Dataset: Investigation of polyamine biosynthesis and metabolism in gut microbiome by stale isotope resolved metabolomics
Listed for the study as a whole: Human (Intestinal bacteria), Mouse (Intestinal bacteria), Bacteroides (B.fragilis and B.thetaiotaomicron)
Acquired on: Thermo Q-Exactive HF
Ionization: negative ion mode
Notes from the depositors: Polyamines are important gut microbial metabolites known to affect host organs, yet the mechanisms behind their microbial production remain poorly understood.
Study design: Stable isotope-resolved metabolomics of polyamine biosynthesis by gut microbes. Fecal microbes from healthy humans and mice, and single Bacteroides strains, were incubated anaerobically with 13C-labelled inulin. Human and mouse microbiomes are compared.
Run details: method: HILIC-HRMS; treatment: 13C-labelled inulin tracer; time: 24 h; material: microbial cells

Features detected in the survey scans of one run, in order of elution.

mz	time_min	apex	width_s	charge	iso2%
61.986	2.94	2.3e6	3	-	-
75.007	2.95	2.1e7	2	-	-
65.012	2.97	2.2e6	3	-	-
128.033	3.01	1.8e6	6	-	-
115.074	3.01	1.5e6	7	-	-
121.027	3.01	7.9e5	11	-	-
150.057	3.01	4.5e5	5	-	-
75.007	3.01	1.6e7	1	-	-
65.012	3.01	2.1e6	2	-	-
87.043	3.01	1.7e6	2	-	-
73.027	3.01	1.3e6	5	-	-
166.984	3.01	5.3e5	7	-	-
122.938	3.03	5.7e5	24	-	-
89.050	3.04	6.4e5	5	-	-
87.043	3.06	1.9e6	2	-	-
61.994	3.06	6.3e5	6	-	-
100.983	3.07	5.5e5	5	-	-
75.007	3.07	2.1e7	2	-	-
65.012	3.07	2.1e6	2	-	-
73.027	3.07	1.4e6	2	-	-
205.157	3.08	1.9e6	43	-	-
132.010	3.08	8.0e5	4	1	-
122.938	3.08	8.3e5	3	-	-
128.033	3.09	2.3e6	13	1	-
190.894	3.09	1.9e6	13	1	-
115.074	3.09	1.6e6	2	-	-
171.136	3.09	1.1e6	59	-	-
143.105	3.09	6.6e5	14	-	-
146.043	3.10	4.2e6	44	-	-
68.994	3.10	2.7e6	12	-	-
91.020	3.10	2.4e6	9	-	-
61.986	3.10	2.3e6	5	-	-
87.043	3.10	2.2e6	3	-	-
157.121	3.10	5.5e5	56	-	-
93.032	3.12	6.1e5	15	-	-
59.012	3.13	6.8e5	6	-	-
65.012	3.14	2.4e6	3	-	-
68.994	3.14	2.6e6	2	-	-
87.043	3.14	2.6e6	3	-	-
61.986	3.14	2.3e6	2	-	-
73.027	3.14	1.7e6	7	-	-
95.914	3.14	5.3e5	9	-	-
91.020	3.15	1.5e6	2	-	-
149.058	3.15	8.3e5	13	1	-
143.105	3.16	6.8e5	21	-	-
166.985	3.16	4.5e5	8	-	-
75.007	3.18	1.8e7	1	-	-
61.986	3.18	1.9e6	1	-	-
90.966	3.18	6.8e5	12	-	-
87.043	3.19	2.5e6	1	-	-
65.012	3.19	1.9e6	2	-	-
183.064	3.19	8.2e5	21	-	-
75.007	3.20	1.8e7	2	-	-
91.020	3.20	2.5e6	6	-	-
212.033	3.20	5.9e5	14	1	-
101.058	3.21	4.9e6	9	-	-
89.050	3.21	1.1e6	2	-	-
87.043	3.21	3.0e6	3	-	-
68.994	3.21	2.8e6	4	1	-
61.986	3.21	2.4e6	2	-	-
65.012	3.21	2.2e6	4	-	-
73.027	3.21	1.9e6	3	-	-
91.020	3.21	1.5e6	2	-	-
59.012	3.21	7.2e5	2	-	-
132.010	3.22	1.1e6	10	-	-
59.012	3.25	6.4e5	3	-	-
87.043	3.26	2.6e6	1	-	-
91.020	3.27	1.7e6	3	1	-
90.966	3.27	6.3e5	2	-	-
101.058	3.29	6.4e6	4	1	-
87.043	3.29	6.2e6	4	1	-
68.994	3.29	5.5e6	2	-	-
61.986	3.29	4.0e6	5	-	-
65.012	3.29	3.8e6	3	-	-
73.027	3.29	3.6e6	8	1	7
89.050	3.29	2.6e6	1	-	-
128.033	3.29	2.4e6	7	-	-
115.074	3.29	2.1e6	9	-	-
132.010	3.29	2.0e6	3	-	-
91.056	3.29	1.7e6	9	-	-
122.938	3.29	1.4e6	14	-	-
89.022	3.29	1.4e6	4	-	-
121.027	3.29	1.1e6	17	-	-
104.023	3.29	1.1e6	5	-	-
166.984	3.29	9.7e5	8	-	-
93.032	3.29	8.8e5	8	1	-
76.010	3.29	8.2e5	4	-	-
167.048	3.29	7.7e5	3	-	-
76.037	3.29	6.9e5	9	-	-
135.043	3.29	5.8e5	9	-	-
94.978	3.29	5.6e5	12	-	-
91.053	3.29	5.3e5	7	-	-
89.022	3.31	9.6e5	2	-	-
89.050	3.32	1.6e6	2	-	-
165.038	3.33	1.1e6	2	-	-
89.022	3.34	9.9e5	2	1	-
104.023	3.34	6.5e5	1	1	-
75.007	3.35	1.4e7	4	-	-
104.945	3.35	6.9e5	3	-	-
75.006	3.36	8.9e6	1	-	-
65.012	3.36	2.9e6	13	1	-
122.938	3.36	1.2e6	2	-	-
68.994	3.36	5.5e6	2	-	-
87.043	3.36	3.3e6	5	-	-
65.012	3.36	2.6e6	2	1	-
61.018	3.36	8.1e5	4	-	-
167.994	3.37	5.5e6	7	-	-
91.020	3.37	2.0e6	4	-	-
166.983	3.38	1.8e6	9	-	-
98.947	3.40	2.0e6	2	-	-
68.994	3.41	1.2e7	4	-	-
61.986	3.41	5.2e6	1	-	-
104.945	3.41	3.8e6	2	1	-
101.058	3.41	2.6e6	3	-	-
73.027	3.41	2.0e6	5	-	-
91.020	3.41	1.9e6	4	-	-
89.050	3.41	1.0e6	3	-	-
227.012	3.41	6.3e5	14	-	-
100.944	3.41	1.4e6	2	-	-
100.944	3.44	3.8e6	1	-	-
98.947	3.44	1.5e7	2	-	-
212.997	3.44	2.9e6	18	1	-
168.995	3.46	9.8e5	34	-	-
100.944	3.46	6.5e6	2	-	-
61.986	3.48	8.0e6	2	-	-
228.982	3.48	5.0e6	8	-	-
87.043	3.48	1.3e6	6	-	-
130.085	3.48	1.2e6	15	-	-
230.978	3.49	4.9e5	6	-	-
100.944	3.51	1.2e7	3	-	-
61.986	3.51	1.1e7	4	-	-
104.945	3.51	4.4e6	10	-	-
167.046	3.51	1.2e6	2	-	-
96.967	3.51	7.2e5	15	-	-
120.940	3.51	6.9e5	11	-	-
75.034	3.51	5.7e5	3	-	-
196.008	3.52	5.0e5	8	-	-
166.985	3.52	5.5e6	4	-	-
166.984	3.52	3.5e6	7	-	-
167.048	3.52	2.4e6	6	-	-
68.994	3.55	1.5e7	4	1	-
100.944	3.55	6.2e6	2	-	-
194.002	3.55	3.8e6	39	-	-
65.012	3.55	2.4e6	1	-	-
101.058	3.55	1.3e6	8	-	-
182.977	3.55	8.6e5	8	-	-
166.052	3.55	5.8e5	12	-	-
61.986	3.56	1.3e7	2	-	-
142.928	3.56	2.8e6	3	-	-
61.986	3.57	6.6e6	1	-	-
160.918	3.57	1.1e6	2	-	-
104.945	3.58	1.1e6	9	-	-
167.994	3.59	1.2e7	2	-	-
146.985	3.59	1.1e6	13	-	-
60.991	3.60	1.7e7	2	-	-
142.928	3.60	3.0e6	5	-	-
122.938	3.60	1.5e6	13	-	-
60.991	3.61	1.5e7	2	-	-
65.012	3.62	2.2e6	4	1	-
79.955	3.62	1.6e6	2	-	-
98.947	3.63	1.2e6	3	-	-
213.961	3.63	1.6e6	19	-	-
116.926	3.63	8.3e5	25	-	-
121.027	3.63	5.1e5	7	-	-
223.967	3.63	4.7e5	7	-	-
233.102	3.64	4.7e5	32	-	-
60.991	3.65	1.3e7	2	-	-
61.986	3.65	1.3e7	6	-	-
68.994	3.65	1.2e7	18	-	-
79.955	3.65	2.9e6	3	-	-
159.922	3.65	1.7e6	7	-	-
122.938	3.65	1.5e6	8	-	-
166.934	3.66	2.6e6	23	1	-
167.046	3.66	9.7e5	6	-	-
112.983	3.66	7.0e5	22	-	-
162.914	3.66	5.9e5	7	-	-
60.991	3.70	9.7e6	5	-	-
79.955	3.70	2.7e6	2	-	-
128.033	3.71	1.6e6	7	-	-
61.986	3.72	1.3e7	3	-	-
60.991	3.73	8.2e6	1	-	-
132.010	3.74	1.6e6	1	-	-
61.986	3.77	1.6e7	1	-	-
79.955	3.77	1.5e6	3	-	-
160.918	3.78	3.6e6	2	1	-
61.986	3.78	1.6e7	2	-	-
122.938	3.78	1.7e6	3	-	-
132.010	3.78	1.6e6	4	-	-
128.033	3.78	1.5e6	2	-	-
89.022	3.78	1.4e6	27	-	-
168.961	3.78	1.2e6	12	-	-
61.986	3.79	1.2e7	2	-	-
61.986	3.80	1.1e7	1	-	-
134.004	3.82	1.3e6	8	1	-
61.986	3.83	1.4e7	2	-	-
65.012	3.83	1.9e6	13	-	-
79.955	3.83	5.8e5	3	-	-
132.010	3.84	1.7e6	3	-	-
104.023	3.84	5.0e5	5	-	-
146.985	3.85	1.7e6	17	-	-
128.033	3.85	1.6e6	4	-	-
165.983	3.85	1.4e6	8	-	-
129.053	3.85	6.6e5	10	-	-
90.966	3.86	1.6e6	2	-	-
61.986	3.86	1.5e7	2	-	-
122.938	3.86	2.1e6	7	-	-
308.135	3.86	9.9e5	16	-	-
166.932	3.89	1.5e6	11	-	-
116.926	3.89	6.3e5	9	-	-
96.967	3.91	5.1e5	7	-	-
167.994	3.93	1.1e7	5	-	-
68.994	3.93	9.1e6	11	-	-
60.991	3.93	8.1e6	3	-	-
243.169	3.93	3.8e6	11	1	2
95.914	3.93	1.4e6	6	-	-
122.938	3.94	2.4e6	1	-	-
202.968	3.94	5.0e6	21	-	-
204.965	3.94	1.9e6	16	-	-
213.992	3.94	1.3e6	39	-	-
163.964	3.94	7.0e5	8	-	-
271.898	3.94	6.0e5	9	-	-
229.987	3.95	2.7e6	14	1	-
95.914	3.97	2.6e6	2	-	-
277.153	3.97	1.1e6	11	-	-
207.954	3.97	2.0e6	9	-	-
315.124	3.97	5.0e5	7	-	-
167.047	4.00	1.3e6	9	-	-
152.894	4.00	5.0e5	2	-	-
61.986	4.01	1.2e7	2	-	-
229.153	4.02	1.3e7	4	1	2
95.914	4.02	5.8e6	2	-	-
263.138	4.02	2.0e6	4	1	6
198.900	4.02	1.7e6	4	-	-
261.125	4.02	1.4e6	5	1	-
367.014	4.02	9.6e5	3	-	-
326.206	4.02	7.1e5	5	-	-
233.167	4.02	5.8e5	4	-	-
295.110	4.02	5.4e5	3	-	-
489.268	4.02	4.6e5	6	-	-
300.190	4.03	1.6e6	5	-	-
165.983	4.03	1.5e6	10	-	-
314.206	4.03	1.0e6	8	1	-
154.085	4.03	8.4e5	5	-	-
90.966	4.03	1.3e7	5	-	-
95.914	4.04	1.4e7	2	-	-
186.882	4.04	6.6e6	3	-	-
154.910	4.04	4.4e6	6	-	-
97.910	4.04	1.6e6	3	-	-
188.878	4.04	1.4e6	4	-	-
92.962	4.04	1.0e6	7	-	-
104.945	4.04	9.4e5	2	-	-
156.905	4.04	7.8e5	6	-	-
105.008	4.04	6.5e5	2	-	-
103.001	4.04	6.3e5	3	-	-
122.938	4.04	2.3e7	3	1	15
126.950	4.04	8.8e6	1	1	11
215.138	4.04	3.9e6	4	1	-
237.122	4.04	2.7e6	4	-	-
235.106	4.04	2.6e6	3	1	-
213.910	4.04	1.8e6	2	-	-
152.894	4.04	1.5e6	3	-	-
211.931	4.04	1.5e6	2	-	-
247.110	4.04	1.2e6	4	-	-
255.921	4.04	1.2e6	2	-	-
204.132	4.04	1.1e6	3	-	-
316.132	4.04	1.0e6	4	2	-
137.949	4.04	9.1e5	2	-	-
249.053	4.04	7.6e5	2	-	-
252.976	4.04	6.9e5	3	-	-
269.037	4.04	6.7e5	2	-	-
311.104	4.04	6.7e5	3	-	-
255.007	4.04	6.4e5	2	-	-
263.068	4.04	6.1e5	4	-	-
123.937	4.04	5.8e5	2	-	-
128.015	4.04	5.5e5	2	-	-
183.934	4.04	5.5e5	2	-	-
169.989	4.04	5.4e5	3	-	-
157.048	4.04	5.3e5	2	-	-
143.032	4.04	5.0e5	3	-	-
239.083	4.04	4.8e5	10	-	-
145.971	4.04	4.7e5	3	-	-
189.031	4.04	4.5e5	6	-	-
157.989	4.05	4.3e6	2	-	-
175.982	4.05	4.0e6	3	-	-
181.938	4.05	3.9e6	3	-	-
279.132	4.05	3.0e6	3	1	-
131.069	4.05	3.0e6	3	-	-
219.079	4.05	2.8e6	3	1	15
188.933	4.05	2.7e6	3	-	-
184.992	4.05	2.5e6	2	-	-
212.033	4.05	2.0e6	3	1	-
259.073	4.05	1.7e6	2	-	-
197.987	4.05	1.5e6	2	-	-
172.005	4.05	1.5e6	2	-	-
383.227	4.05	1.4e6	5	1	-
265.117	4.05	1.3e6	3	-	-
113.999	4.05	1.3e6	2	-	-
147.987	4.05	1.2e6	2	-	-
249.089	4.05	1.2e6	2	-	-
313.026	4.05	1.2e6	2	-	-
364.184	4.05	1.1e6	5	-	-
191.977	4.05	1.1e6	2	-	-
314.112	4.05	1.0e6	3	-	-
176.036	4.05	9.9e5	2	-	-
380.179	4.05	9.5e5	3	-	-
193.126	4.05	7.4e5	3	-	-
209.043	4.05	7.4e5	2	-	-
125.999	4.05	7.2e5	3	-	-
168.010	4.05	6.1e5	2	-	-
304.128	4.05	6.0e5	3	-	-
316.164	4.05	5.6e5	4	-	-
135.933	4.05	5.3e5	2	-	-
162.901	4.05	5.3e5	3	-	-
151.005	4.05	5.0e5	2	-	-
447.188	4.05	4.9e5	3	-	-
220.905	4.05	4.9e5	3	-	-
156.064	4.05	4.8e5	2	-	-
231.966	4.05	4.8e5	3	-	-
217.992	4.05	4.7e5	2	-	-
247.037	4.05	4.7e5	2	-	-
442.263	4.05	4.5e5	2	-	-
141.994	4.05	4.5e5	2	-	-
89.049	4.05	2.2e7	1	1	-
201.122	4.05	2.1e7	3	1	12
73.027	4.05	2.1e7	1	-	-
75.034	4.05	1.8e7	1	-	-
87.006	4.05	1.7e7	2	1	3
231.132	4.05	1.2e7	3	1	8
227.101	4.05	6.5e6	2	1	-
122.022	4.05	5.4e6	2	1	-
255.044	4.05	4.7e6	2	-	-
225.086	4.05	4.4e6	2	1	-
241.117	4.05	3.8e6	3	1	-
251.101	4.05	3.4e6	3	1	9
293.148	4.05	3.2e6	3	1	-
146.026	4.05	2.9e6	3	-	-
269.059	4.05	2.6e6	2	-	-
221.091	4.05	2.6e6	3	1	-
249.048	4.05	2.5e6	5	3	-
300.011	4.05	2.4e6	2	-	-
286.175	4.05	2.1e6	3	1	-
257.050	4.05	2.0e6	2	-	-
303.044	4.05	1.9e6	2	-	-
330.200	4.05	1.7e6	4	-	-
343.196	4.05	1.6e6	3	1	-
316.185	4.05	1.6e6	3	1	-
211.070	4.05	1.5e6	3	-	-
259.057	4.05	1.5e6	2	-	-
115.038	4.05	1.5e6	3	-	-
274.117	4.05	1.4e6	3	-	-
328.148	4.05	1.4e6	2	-	-
183.064	4.05	1.4e6	18	-	-
253.128	4.05	1.3e6	3	-	-
332.180	4.05	1.2e6	3	-	-
324.190	4.05	1.0e6	3	-	-
147.064	4.05	9.8e5	2	-	-
160.041	4.05	9.3e5	3	-	-
234.143	4.05	8.9e5	3	-	-
416.817	4.05	7.5e5	3	-	-
151.038	4.05	7.3e5	2	-	-
190.048	4.05	6.5e5	2	-	-
149.966	4.05	6.4e5	2	-	-
240.133	4.05	6.1e5	3	-	-
343.127	4.05	6.1e5	6	-	-
355.196	4.05	6.0e5	3	-	-
119.015	4.05	5.9e5	2	-	-
174.020	4.05	5.8e5	2	-	-
169.921	4.05	5.7e5	2	-	-
113.022	4.05	5.6e5	2	-	-
292.128	4.05	5.5e5	2	-	-
322.138	4.05	5.3e5	3	-	-
90.017	4.05	5.3e5	3	-	-
191.120	4.05	4.8e5	3	-	-
451.215	4.05	4.5e5	1	-	-
165.053	4.06	1.9e7	5	1	-
244.128	4.06	1.2e7	3	1	3
149.058	4.06	1.0e7	2	1	-
121.027	4.06	1.0e7	2	1	4
135.043	4.06	1.0e7	2	1	-
76.037	4.06	9.3e6	2	-	-
91.053	4.06	9.0e6	2	1	-
130.085	4.06	8.7e6	11	-	-
258.143	4.06	8.4e6	3	1	5
160.005	4.06	7.1e6	6	-	-
233.102	4.06	7.0e6	3	1	-
227.138	4.06	6.4e6	3	1	-
144.010	4.06	5.8e6	3	-	-
213.122	4.06	4.9e6	3	1	-
288.154	4.06	4.5e6	2	1	10
74.005	4.06	3.4e6	3	-	-
100.020	4.06	3.2e6	3	1	-
318.164	4.06	2.6e6	3	1	-
329.180	4.06	2.5e6	2	1	-
173.091	4.06	2.5e6	3	-	-
277.117	4.06	2.2e6	2	1	-
226.117	4.06	2.2e6	3	1	-
267.144	4.06	2.2e6	3	1	-
241.028	4.06	2.1e6	2	-	-
192.064	4.06	2.1e6	3	-	-
272.159	4.06	2.0e6	3	1	-
